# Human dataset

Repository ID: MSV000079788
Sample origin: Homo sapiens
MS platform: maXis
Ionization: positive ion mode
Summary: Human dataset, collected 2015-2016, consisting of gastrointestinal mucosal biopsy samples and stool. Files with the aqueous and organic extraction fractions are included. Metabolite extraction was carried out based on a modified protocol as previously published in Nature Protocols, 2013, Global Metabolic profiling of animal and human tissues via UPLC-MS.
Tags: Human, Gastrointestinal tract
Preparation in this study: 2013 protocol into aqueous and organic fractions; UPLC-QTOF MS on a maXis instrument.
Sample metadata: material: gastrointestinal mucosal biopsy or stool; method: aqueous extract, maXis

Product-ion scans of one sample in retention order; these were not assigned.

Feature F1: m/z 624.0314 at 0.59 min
477.987 = 0.05
540.004 = 0.11
558.014 = 0.03
622.028 = 1.00

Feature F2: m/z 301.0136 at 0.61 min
107.060 = 0.15
108.068 = 0.28
142.053 = 0.03
143.060 = 0.03
159.079 = 0.10
169.062 = 0.08
170.070 = 0.04
185.081 = 0.46
186.089 = 1.00
187.092 = 0.10
204.031 = 0.18
206.028 = 0.05
219.043 = 0.09
220.049 = 0.04
221.057 = 0.54
222.059 = 0.08
223.054 = 0.18

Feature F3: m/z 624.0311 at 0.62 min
475.990 = 0.03
477.988 = 0.05
540.004 = 0.11
558.015 = 0.04
622.029 = 1.00

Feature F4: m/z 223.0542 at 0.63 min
107.061 = 0.44
108.068 = 0.90
109.070 = 0.31
109.985 = 0.12
117.039 = 0.14
120.080 = 0.19
144.064 = 0.10
146.069 = 0.12
154.942 = 0.17
172.967 = 0.11
179.082 = 0.17
185.082 = 0.87
186.087 = 1.00
187.089 = 0.24
197.041 = 0.10
221.057 = 0.20
221.102 = 0.10
223.052 = 0.29

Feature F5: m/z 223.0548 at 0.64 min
97.939 = 0.10
107.059 = 0.22
108.067 = 0.53
109.071 = 0.09
118.053 = 0.11
120.080 = 0.20
146.070 = 0.10
156.986 = 0.15
158.078 = 0.07
159.075 = 0.16
170.070 = 0.15
173.050 = 0.07
185.081 = 1.00
186.087 = 0.73
187.091 = 0.32
203.025 = 0.07
221.056 = 0.23
223.054 = 0.12

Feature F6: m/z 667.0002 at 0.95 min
136.062 = 0.08
152.064 = 0.08
153.068 = 0.10
188.012 = 0.09
231.036 = 0.08
274.036 = 0.09
455.984 = 0.08
477.981 = 0.11
519.992 = 0.13
540.007 = 0.19
542.960 = 0.08
581.610 = 0.08
582.019 = 0.08
602.024 = 0.12
622.025 = 1.00
622.138 = 0.09
623.026 = 0.34
623.094 = 0.08

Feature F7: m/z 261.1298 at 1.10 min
93.041 = 0.07
119.095 = 0.08
120.036 = 0.08
125.977 = 0.08
129.106 = 0.08
136.060 = 0.08
159.088 = 0.08
164.815 = 0.11
173.016 = 0.08
174.988 = 0.07
178.020 = 0.08
187.884 = 0.10
195.807 = 0.07
198.007 = 0.09
219.115 = 0.10
249.869 = 0.08
250.885 = 0.07
261.128 = 1.00

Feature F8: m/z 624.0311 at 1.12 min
393.969 = 0.03
477.987 = 0.05
540.004 = 0.12
558.014 = 0.04
622.029 = 1.00

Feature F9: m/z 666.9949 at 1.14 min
219.082 = 0.06
313.201 = 0.06
321.224 = 0.05
343.183 = 0.06
393.967 = 0.06
415.980 = 0.05
457.995 = 0.06
475.988 = 0.08
478.979 = 0.07
499.980 = 0.06
500.076 = 0.05
540.004 = 0.07
602.010 = 0.17
603.018 = 0.08
618.792 = 0.06
622.026 = 1.00
622.170 = 0.09
623.025 = 0.19

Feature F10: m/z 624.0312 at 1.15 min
393.970 = 0.03
477.988 = 0.05
540.004 = 0.12
558.015 = 0.04
622.029 = 1.00

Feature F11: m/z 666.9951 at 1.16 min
95.051 = 0.04
167.935 = 0.06
228.992 = 0.05
309.001 = 0.05
349.892 = 0.05
383.139 = 0.05
393.969 = 0.08
396.942 = 0.05
540.003 = 0.18
541.005 = 0.07
553.044 = 0.05
602.029 = 0.17
621.138 = 0.05
621.811 = 0.05
622.026 = 1.00
622.396 = 0.05
623.031 = 0.18
624.138 = 0.05

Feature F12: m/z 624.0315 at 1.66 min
393.968 = 0.03
477.986 = 0.05
540.004 = 0.14
558.014 = 0.04
622.029 = 1.00

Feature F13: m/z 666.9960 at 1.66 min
158.972 = 0.03
258.102 = 0.03
268.986 = 0.03
323.779 = 0.03
428.923 = 0.03
457.982 = 0.03
477.982 = 0.04
519.993 = 0.03
540.005 = 0.12
540.996 = 0.03
558.015 = 0.04
602.019 = 0.05
620.568 = 0.04
621.737 = 0.04
622.025 = 1.00
622.137 = 0.03
623.026 = 0.14
624.021 = 0.04

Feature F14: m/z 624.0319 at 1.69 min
477.987 = 0.05
540.004 = 0.11
558.015 = 0.03
622.029 = 1.00

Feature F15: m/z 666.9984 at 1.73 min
112.052 = 0.04
142.997 = 0.04
163.059 = 0.05
173.092 = 0.04
177.016 = 0.05
204.974 = 0.04
455.986 = 0.06
476.921 = 0.05
477.972 = 0.06
483.900 = 0.04
520.003 = 0.05
540.003 = 0.11
541.011 = 0.04
558.011 = 0.09
622.027 = 1.00
622.128 = 0.05
623.031 = 0.18
624.030 = 0.04

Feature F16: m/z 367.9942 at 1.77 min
100.989 = 0.19
120.006 = 0.12
145.018 = 0.28
163.027 = 0.14
181.035 = 0.16
189.041 = 0.59
207.054 = 0.49
215.051 = 0.14
233.068 = 0.87
234.071 = 0.14
251.079 = 0.49
252.086 = 0.15
277.052 = 0.15
277.095 = 0.78
319.197 = 0.20
321.117 = 1.00
322.124 = 0.22
339.251 = 0.12

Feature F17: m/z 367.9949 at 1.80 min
136.932 = 0.13
145.017 = 0.44
163.027 = 0.50
181.036 = 0.18
189.043 = 0.34
195.082 = 0.12
207.052 = 0.79
225.069 = 0.16
233.069 = 1.00
251.078 = 0.60
259.082 = 0.15
267.904 = 0.13
277.095 = 0.78
278.097 = 0.23
283.853 = 0.14
320.801 = 0.13
321.119 = 0.86
322.128 = 0.18

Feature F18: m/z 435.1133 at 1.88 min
104.067 = 0.12
115.962 = 0.11
135.999 = 0.12
145.021 = 0.21
152.054 = 0.13
163.024 = 0.20
178.076 = 0.12
182.036 = 0.13
189.041 = 0.43
190.042 = 0.12
207.055 = 0.23
232.071 = 0.11
233.064 = 0.53
251.082 = 0.28
277.096 = 0.41
321.121 = 1.00
322.127 = 0.17
329.174 = 0.13

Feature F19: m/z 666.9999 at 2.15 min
329.966 = 0.04
369.987 = 0.04
391.970 = 0.04
393.966 = 0.05
457.918 = 0.03
472.750 = 0.03
477.989 = 0.11
523.973 = 0.04
540.002 = 0.08
540.081 = 0.06
558.020 = 0.03
575.595 = 0.04
582.014 = 0.04
602.016 = 0.04
620.747 = 0.04
622.027 = 1.00
623.029 = 0.16
639.498 = 0.04

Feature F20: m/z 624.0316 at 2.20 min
477.987 = 0.04
540.004 = 0.11
558.014 = 0.03
622.029 = 1.00

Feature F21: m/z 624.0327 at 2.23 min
477.988 = 0.04
540.004 = 0.11
558.013 = 0.04
622.029 = 1.00

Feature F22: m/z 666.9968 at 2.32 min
152.057 = 0.05
164.904 = 0.05
196.049 = 0.05
261.051 = 0.05
284.986 = 0.05
307.926 = 0.05
370.109 = 0.06
393.969 = 0.08
398.965 = 0.05
539.999 = 0.20
541.100 = 0.05
558.010 = 0.06
603.041 = 0.07
615.232 = 0.05
622.026 = 1.00
623.033 = 0.22
624.032 = 0.08
643.980 = 0.05

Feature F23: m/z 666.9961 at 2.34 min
309.949 = 0.06
341.235 = 0.07
342.745 = 0.05
351.914 = 0.04
353.962 = 0.04
353.990 = 0.04
431.174 = 0.04
477.985 = 0.08
532.144 = 0.04
540.004 = 0.09
558.013 = 0.05
602.026 = 0.12
602.119 = 0.05
607.491 = 0.05
621.014 = 0.04
622.026 = 1.00
623.026 = 0.28
626.033 = 0.05

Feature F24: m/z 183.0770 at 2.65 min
97.968 = 0.40
98.973 = 0.21
99.935 = 0.18
100.992 = 0.35
104.029 = 0.14
113.037 = 0.14
113.967 = 0.23
116.972 = 0.27
117.037 = 0.19
124.987 = 0.20
125.031 = 0.15
134.955 = 0.12
139.049 = 0.54
141.963 = 0.17
143.004 = 0.14
145.016 = 1.00
161.066 = 0.14
163.027 = 0.22

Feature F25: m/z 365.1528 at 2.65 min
120.082 = 0.18
121.014 = 0.10
157.138 = 0.11
160.918 = 0.11
178.078 = 0.16
180.199 = 0.10
211.118 = 0.10
218.145 = 0.12
220.987 = 0.10
226.871 = 0.10
228.148 = 0.11
267.173 = 0.11
287.094 = 0.12
293.927 = 0.12
320.198 = 0.12
339.221 = 0.16
357.240 = 0.11
365.156 = 1.00

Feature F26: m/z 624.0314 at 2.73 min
475.991 = 0.03
477.988 = 0.05
540.004 = 0.12
558.016 = 0.04
622.029 = 1.00

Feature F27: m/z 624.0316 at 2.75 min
393.969 = 0.03
477.987 = 0.05
540.004 = 0.12
558.014 = 0.04
622.029 = 1.00

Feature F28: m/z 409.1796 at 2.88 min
105.917 = 0.08
129.105 = 0.08
136.057 = 0.08
138.091 = 0.09
155.116 = 0.10
159.075 = 0.08
161.009 = 0.08
166.055 = 0.08
188.102 = 0.08
197.126 = 0.12
223.157 = 0.09
231.054 = 0.08
271.885 = 0.10
291.900 = 0.08
339.221 = 0.11
341.234 = 0.14
353.811 = 0.09
409.181 = 1.00

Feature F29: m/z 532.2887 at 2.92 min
111.047 = 0.15
116.070 = 0.22
131.104 = 0.14
136.074 = 0.24
158.090 = 0.21
173.127 = 0.16
175.118 = 0.74
176.118 = 0.18
185.132 = 0.14
208.108 = 0.20
229.130 = 0.35
287.137 = 0.34
294.081 = 0.16
342.208 = 0.16
363.012 = 0.14
398.252 = 0.15
453.924 = 0.14
532.289 = 1.00

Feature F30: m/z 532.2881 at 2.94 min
115.088 = 0.12
146.061 = 0.13
158.093 = 0.18
167.080 = 0.21
173.128 = 0.18
174.060 = 0.12
175.118 = 0.25
186.127 = 0.14
229.126 = 0.14
230.132 = 0.15
234.853 = 0.12
265.130 = 0.12
287.144 = 0.17
329.171 = 0.19
336.157 = 0.16
362.232 = 0.11
384.191 = 0.12
532.288 = 1.00

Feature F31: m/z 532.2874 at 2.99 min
112.051 = 0.08
146.062 = 0.15
158.088 = 0.10
171.108 = 0.11
175.117 = 0.41
176.122 = 0.15
185.093 = 0.09
185.127 = 0.10
196.107 = 0.09
201.119 = 0.09
212.101 = 0.15
229.130 = 0.28
245.069 = 0.09
287.144 = 0.20
342.214 = 0.14
393.202 = 0.10
399.242 = 0.09
532.290 = 1.00

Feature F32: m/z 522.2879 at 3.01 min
102.052 = 0.21
120.082 = 0.20
129.101 = 0.19
147.038 = 0.14
213.075 = 0.24
233.098 = 0.16
251.078 = 0.21
258.148 = 0.14
303.105 = 0.14
304.124 = 0.15
321.119 = 0.16
322.117 = 0.20
341.099 = 0.15
365.146 = 0.33
409.172 = 1.00
410.175 = 0.14
425.142 = 0.62
426.140 = 0.28

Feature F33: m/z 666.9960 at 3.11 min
143.123 = 0.08
145.043 = 0.08
173.126 = 0.08
196.146 = 0.08
215.117 = 0.08
257.135 = 0.08
305.684 = 0.09
381.162 = 0.08
386.173 = 0.08
463.435 = 0.09
512.164 = 0.08
528.720 = 0.08
558.010 = 0.09
602.020 = 0.09
622.028 = 1.00
622.096 = 0.11
623.030 = 0.14
630.991 = 0.08

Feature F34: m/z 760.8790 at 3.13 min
110.073 = 0.26
141.099 = 0.27
240.135 = 0.24
241.079 = 0.24
259.089 = 0.22
316.115 = 0.23
324.120 = 0.23
342.129 = 1.00
343.133 = 0.51
413.164 = 0.47
414.173 = 0.28
444.245 = 0.22
602.019 = 0.23
622.014 = 0.37
677.968 = 0.48
683.371 = 0.29
695.974 = 0.41
739.962 = 0.24

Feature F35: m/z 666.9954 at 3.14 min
129.100 = 0.11
242.115 = 0.06
286.061 = 0.06
332.153 = 0.06
349.101 = 0.07
358.669 = 0.06
393.224 = 0.06
444.479 = 0.06
470.772 = 0.06
477.982 = 0.09
487.423 = 0.06
492.200 = 0.06
506.986 = 0.07
540.000 = 0.10
602.029 = 0.06
622.024 = 1.00
623.023 = 0.14
629.344 = 0.06

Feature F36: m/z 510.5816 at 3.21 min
102.054 = 0.35
110.071 = 0.35
116.068 = 0.25
129.067 = 0.30
136.074 = 1.00
137.079 = 0.27
157.131 = 0.34
173.091 = 0.31
175.119 = 0.73
181.107 = 0.48
201.084 = 0.83
209.105 = 0.35
266.125 = 0.35
269.121 = 0.29
337.195 = 0.34
365.197 = 0.52
417.244 = 0.32
488.279 = 0.74

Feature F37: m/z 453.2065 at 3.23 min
129.102 = 0.13
136.076 = 0.10
141.099 = 0.11
167.073 = 0.07
167.117 = 0.07
305.100 = 0.07
310.923 = 0.08
319.191 = 0.08
341.077 = 0.08
341.231 = 0.08
364.153 = 0.08
379.878 = 0.08
386.251 = 0.08
388.207 = 0.08
435.217 = 0.16
444.261 = 0.11
451.201 = 0.19
453.206 = 1.00

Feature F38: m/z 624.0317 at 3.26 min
393.969 = 0.03
475.991 = 0.03
477.987 = 0.05
540.004 = 0.13
558.015 = 0.04
622.029 = 1.00

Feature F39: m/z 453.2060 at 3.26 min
102.054 = 0.10
110.069 = 0.10
130.084 = 0.07
131.090 = 0.08
134.061 = 0.07
142.048 = 0.07
152.057 = 0.08
173.112 = 0.07
182.128 = 0.07
198.168 = 0.07
213.104 = 0.07
235.136 = 0.07
277.115 = 0.08
320.387 = 0.08
335.166 = 0.10
367.658 = 0.07
387.224 = 0.07
453.206 = 1.00

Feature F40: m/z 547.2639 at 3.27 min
129.102 = 1.00
133.084 = 0.29
138.033 = 0.29
168.101 = 0.18
172.113 = 0.23
183.150 = 0.51
199.106 = 0.63
200.115 = 0.25
211.158 = 0.26
224.102 = 0.18
227.102 = 0.77
228.096 = 0.26
228.169 = 0.31
235.089 = 0.57
282.177 = 0.18
308.141 = 0.26
469.167 = 0.31
494.012 = 0.22

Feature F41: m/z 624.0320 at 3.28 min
477.987 = 0.05
540.004 = 0.12
558.013 = 0.04
622.028 = 1.00

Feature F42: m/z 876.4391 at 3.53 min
129.102 = 0.16
169.136 = 0.11
197.127 = 0.10
199.110 = 0.15
201.067 = 0.09
227.105 = 0.09
230.152 = 0.10
231.153 = 0.09
257.160 = 0.09
307.000 = 1.00
308.003 = 0.16
308.999 = 0.28
343.233 = 0.14
423.241 = 0.09
526.229 = 0.09
594.290 = 0.11
613.313 = 0.09
713.846 = 0.10

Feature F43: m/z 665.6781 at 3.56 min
129.103 = 0.73
140.017 = 0.24
141.099 = 0.26
156.012 = 0.49
184.076 = 0.23
185.086 = 0.23
199.107 = 0.43
227.100 = 0.44
248.163 = 0.28
285.025 = 0.50
312.152 = 0.39
312.191 = 0.23
408.739 = 0.31
446.254 = 0.24
485.264 = 0.24
486.197 = 0.27
492.765 = 0.26
622.024 = 1.00

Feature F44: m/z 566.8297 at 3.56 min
108.044 = 0.10
156.011 = 1.00
157.014 = 0.07
285.019 = 0.90
286.021 = 0.09
287.016 = 0.05

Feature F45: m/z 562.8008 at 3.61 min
127.086 = 0.09
129.102 = 0.33
136.075 = 1.00
137.079 = 0.19
155.081 = 0.50
169.135 = 0.09
192.101 = 0.11
193.098 = 0.11
197.127 = 0.15
230.148 = 0.13
237.120 = 0.11
265.115 = 0.17
283.128 = 0.12
290.147 = 0.11
318.142 = 0.22
437.203 = 0.25
474.269 = 0.08
492.278 = 0.18

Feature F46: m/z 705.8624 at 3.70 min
101.070 = 0.18
129.101 = 1.00
152.140 = 0.17
198.121 = 0.24
199.099 = 0.16
207.113 = 0.23
208.112 = 0.18
209.090 = 0.26
213.085 = 0.28
217.082 = 0.21
226.117 = 0.28
236.100 = 0.17
240.134 = 0.26
244.127 = 0.29
387.196 = 0.20
424.216 = 0.19
585.251 = 0.24
602.021 = 0.21

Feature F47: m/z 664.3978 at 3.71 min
110.072 = 0.09
110.087 = 0.12
129.101 = 0.20
184.101 = 0.08
185.092 = 0.11
199.108 = 0.12
212.106 = 0.10
213.085 = 0.12
228.168 = 0.09
230.116 = 0.08
312.150 = 0.09
357.174 = 0.08
383.187 = 0.09
387.204 = 0.10
437.205 = 0.09
622.026 = 1.00
623.034 = 0.08
655.406 = 0.12

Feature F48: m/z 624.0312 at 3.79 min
477.987 = 0.05
540.004 = 0.11
558.014 = 0.04
622.028 = 1.00

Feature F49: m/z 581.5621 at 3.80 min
129.102 = 1.00
136.075 = 0.36
155.080 = 0.20
183.148 = 0.30
186.086 = 0.31
187.071 = 0.32
199.106 = 0.65
227.102 = 0.39
230.111 = 0.18
230.148 = 0.21
242.113 = 0.18
302.098 = 0.25
311.202 = 0.20
327.198 = 0.31
337.182 = 0.19
399.150 = 0.26
437.233 = 0.19
454.261 = 0.23

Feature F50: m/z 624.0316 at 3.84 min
477.987 = 0.05
540.004 = 0.12
558.015 = 0.04
622.029 = 1.00

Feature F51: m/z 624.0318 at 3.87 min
393.969 = 0.03
477.988 = 0.05
540.004 = 0.13
558.015 = 0.04
622.029 = 1.00

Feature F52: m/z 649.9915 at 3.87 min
120.079 = 0.37
127.084 = 0.28
129.102 = 1.00
136.070 = 0.33
156.075 = 0.74
181.099 = 0.60
198.122 = 0.46
208.107 = 0.31
209.089 = 0.33
259.081 = 0.33
315.203 = 0.25
323.171 = 0.27
355.164 = 0.35
356.136 = 0.75
370.205 = 0.26
435.191 = 0.26
447.729 = 0.34
457.218 = 0.31

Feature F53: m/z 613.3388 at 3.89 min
116.069 = 0.03
120.082 = 0.08
129.101 = 0.05
147.108 = 0.03
156.075 = 0.03
173.091 = 0.04
187.141 = 0.03
213.080 = 0.03
215.140 = 0.03
216.141 = 0.03
244.144 = 0.03
298.138 = 0.03
340.190 = 0.03
369.169 = 0.03
487.260 = 0.03
523.761 = 0.04
524.259 = 0.04
613.338 = 1.00

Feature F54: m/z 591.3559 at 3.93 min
120.080 = 0.23
127.084 = 0.15
129.101 = 0.26
130.104 = 0.21
133.087 = 1.00
172.079 = 0.19
177.113 = 0.27
201.118 = 0.23
214.079 = 0.17
215.131 = 0.17
221.135 = 0.17
250.128 = 0.16
302.108 = 0.20
375.201 = 0.16
380.210 = 0.16
399.183 = 0.24
472.460 = 0.15
490.323 = 0.17

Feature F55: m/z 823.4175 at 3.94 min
129.102 = 1.00
130.103 = 0.21
136.078 = 0.13
155.078 = 0.21
197.128 = 0.15
226.117 = 0.33
244.128 = 0.26
245.119 = 0.16
288.137 = 0.13
323.169 = 0.16
327.201 = 0.16
339.161 = 0.19
492.276 = 0.13
500.259 = 0.13
725.392 = 0.15
757.315 = 0.14
787.939 = 0.16
789.938 = 0.14

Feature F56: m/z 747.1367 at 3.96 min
129.101 = 0.56
136.073 = 0.22
155.081 = 0.22
173.129 = 0.22
198.123 = 0.21
230.147 = 0.27
250.117 = 0.26
370.699 = 0.41
393.210 = 0.41
464.281 = 0.22
492.278 = 0.54
493.290 = 0.41
586.312 = 0.28
646.348 = 0.22
705.979 = 0.21
740.388 = 1.00
741.388 = 0.40
742.403 = 0.21

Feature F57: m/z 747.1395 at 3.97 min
129.102 = 1.00
136.075 = 0.22
167.082 = 0.20
199.103 = 0.20
227.105 = 0.29
230.149 = 0.47
250.117 = 0.19
370.697 = 0.32
371.203 = 0.20
393.207 = 0.19
466.229 = 0.21
468.241 = 0.19
474.265 = 0.24
492.278 = 0.57
493.279 = 0.24
586.313 = 0.20
705.975 = 0.22
740.390 = 0.60

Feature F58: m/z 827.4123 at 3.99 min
129.102 = 1.00
130.100 = 0.14
169.130 = 0.30
199.107 = 0.20
213.085 = 0.16
216.138 = 0.18
227.100 = 0.16
230.152 = 0.17
244.128 = 0.16
265.116 = 0.18
378.196 = 0.16
393.206 = 0.15
401.183 = 0.16
464.286 = 0.15
492.279 = 0.39
547.287 = 0.24
660.358 = 0.15
740.393 = 0.34

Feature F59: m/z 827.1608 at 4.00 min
129.101 = 1.00
130.106 = 0.15
136.074 = 0.31
169.132 = 0.18
183.146 = 0.18
197.127 = 0.16
226.117 = 0.27
230.147 = 0.30
237.122 = 0.15
324.158 = 0.16
393.209 = 0.31
474.273 = 0.18
492.275 = 0.43
547.281 = 0.17
643.350 = 0.19
740.389 = 0.17
741.391 = 0.23
742.383 = 0.17

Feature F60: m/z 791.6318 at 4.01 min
116.072 = 0.22
129.102 = 1.00
147.074 = 0.39
155.081 = 0.37
198.119 = 0.19
227.105 = 0.28
252.132 = 0.21
253.134 = 0.24
265.114 = 0.36
272.123 = 0.32
323.170 = 0.19
329.216 = 0.22
340.195 = 0.18
393.212 = 0.18
492.277 = 0.25
493.290 = 0.21
711.920 = 0.23
729.932 = 0.19

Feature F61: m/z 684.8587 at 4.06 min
120.079 = 0.30
129.103 = 0.49
136.077 = 0.38
155.080 = 0.28
187.072 = 0.33
199.107 = 0.60
204.096 = 0.47
217.132 = 0.33
226.115 = 0.27
227.101 = 1.00
245.128 = 0.34
375.172 = 0.37
430.190 = 0.56
467.293 = 0.32
498.278 = 0.30
548.354 = 0.32
566.361 = 0.33
622.024 = 0.41

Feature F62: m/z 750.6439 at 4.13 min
127.085 = 0.27
129.102 = 1.00
136.075 = 0.23
155.081 = 0.37
169.132 = 0.35
227.098 = 0.26
230.149 = 0.35
323.167 = 0.25
370.697 = 0.33
371.203 = 0.26
375.205 = 0.23
393.213 = 0.26
421.218 = 0.26
492.279 = 0.68
643.337 = 0.37
729.926 = 0.28
740.390 = 0.82
741.392 = 0.25

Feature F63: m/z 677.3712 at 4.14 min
129.101 = 0.38
136.078 = 0.30
156.071 = 0.30
166.062 = 0.29
226.082 = 1.00
227.100 = 0.36
235.117 = 0.94
244.091 = 0.63
245.090 = 0.37
266.159 = 0.27
274.155 = 0.28
284.127 = 0.36
315.165 = 0.35
343.162 = 0.30
363.214 = 0.33
519.799 = 0.43
553.301 = 0.27
632.340 = 0.28

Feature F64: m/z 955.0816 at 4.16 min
129.102 = 0.69
147.077 = 0.60
175.118 = 0.53
235.022 = 0.57
252.133 = 0.53
339.165 = 0.50
357.175 = 0.58
402.243 = 1.00
408.101 = 0.49
465.126 = 0.60
485.233 = 0.78
492.282 = 0.49
588.314 = 0.67
612.292 = 0.47
712.205 = 0.49
766.192 = 0.49
769.385 = 0.74
838.454 = 0.50

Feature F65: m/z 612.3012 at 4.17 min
110.071 = 0.33
111.075 = 0.12
120.079 = 0.12
129.103 = 0.11
136.074 = 0.26
159.112 = 0.17
183.149 = 0.35
187.106 = 0.11
211.143 = 1.00
212.147 = 0.13
215.136 = 0.18
235.117 = 0.14
237.123 = 0.52
265.116 = 0.14
310.211 = 0.37
397.242 = 0.12
425.271 = 0.22
496.308 = 0.11

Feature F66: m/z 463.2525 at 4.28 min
110.070 = 1.00
120.080 = 0.42
129.102 = 0.24
130.086 = 0.21
132.101 = 0.24
136.075 = 0.90
166.058 = 0.31
189.104 = 0.20
198.088 = 0.27
207.120 = 0.31
212.118 = 0.19
217.135 = 0.54
235.117 = 0.83
237.125 = 0.74
245.123 = 0.30
257.143 = 0.19
282.112 = 0.20
315.129 = 0.20

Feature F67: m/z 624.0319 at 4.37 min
393.969 = 0.04
477.988 = 0.05
540.005 = 0.12
558.015 = 0.04
622.029 = 1.00

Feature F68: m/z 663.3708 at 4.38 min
129.101 = 0.18
147.075 = 0.13
148.070 = 0.11
166.062 = 0.18
173.129 = 0.12
186.139 = 0.11
197.129 = 0.11
199.105 = 0.11
203.098 = 0.14
217.130 = 0.11
227.099 = 0.14
242.145 = 0.11
270.147 = 0.19
296.157 = 0.14
415.971 = 0.13
519.801 = 0.20
520.298 = 0.19
622.025 = 1.00

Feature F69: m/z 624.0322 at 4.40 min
393.969 = 0.03
455.985 = 0.03
477.989 = 0.05
540.005 = 0.12
558.015 = 0.05
622.029 = 1.00

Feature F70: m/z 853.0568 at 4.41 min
104.052 = 0.28
120.082 = 0.27
129.105 = 0.30
207.061 = 0.29
235.052 = 0.39
238.118 = 0.34
256.127 = 0.32
258.082 = 0.39
292.078 = 1.00
305.097 = 0.61
339.168 = 0.31
357.172 = 0.29
431.138 = 0.53
450.200 = 0.33
465.127 = 0.74
485.233 = 0.44
588.307 = 0.34
768.883 = 0.31

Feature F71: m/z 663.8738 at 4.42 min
115.096 = 0.10
129.101 = 0.19
173.091 = 0.12
176.921 = 0.10
199.106 = 0.18
215.142 = 0.10
216.127 = 0.13
227.101 = 0.13
245.025 = 0.10
271.145 = 0.11
289.947 = 0.11
404.237 = 0.11
413.224 = 0.12
463.769 = 0.12
598.359 = 0.12
602.032 = 0.10
604.032 = 0.14
622.024 = 1.00

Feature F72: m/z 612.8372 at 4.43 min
101.072 = 0.19
120.079 = 1.00
121.084 = 0.35
129.102 = 0.18
136.076 = 0.19
155.084 = 0.14
165.105 = 0.24
166.107 = 0.17
219.111 = 0.18
242.080 = 0.15
259.108 = 0.22
262.159 = 0.16
266.121 = 0.16
268.105 = 0.15
276.133 = 0.32
297.116 = 0.27
363.243 = 0.15
538.300 = 0.19

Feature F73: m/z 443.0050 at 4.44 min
104.052 = 0.26
127.085 = 0.33
129.102 = 0.45
139.085 = 0.26
141.100 = 0.23
143.080 = 1.00
147.112 = 0.34
183.110 = 0.52
185.087 = 0.24
200.137 = 0.40
201.122 = 0.81
213.088 = 0.51
214.088 = 0.24
226.155 = 0.31
246.177 = 0.22
280.166 = 0.38
283.176 = 0.35
441.191 = 0.24

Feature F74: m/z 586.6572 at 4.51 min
120.079 = 0.64
127.086 = 0.25
129.102 = 1.00
155.081 = 0.35
186.087 = 0.27
187.070 = 0.21
199.106 = 0.21
210.163 = 0.20
226.117 = 0.43
227.102 = 0.75
233.165 = 0.48
242.181 = 0.24
339.201 = 0.25
417.243 = 0.20
469.312 = 0.27
536.329 = 0.25
558.012 = 0.38
566.366 = 0.32
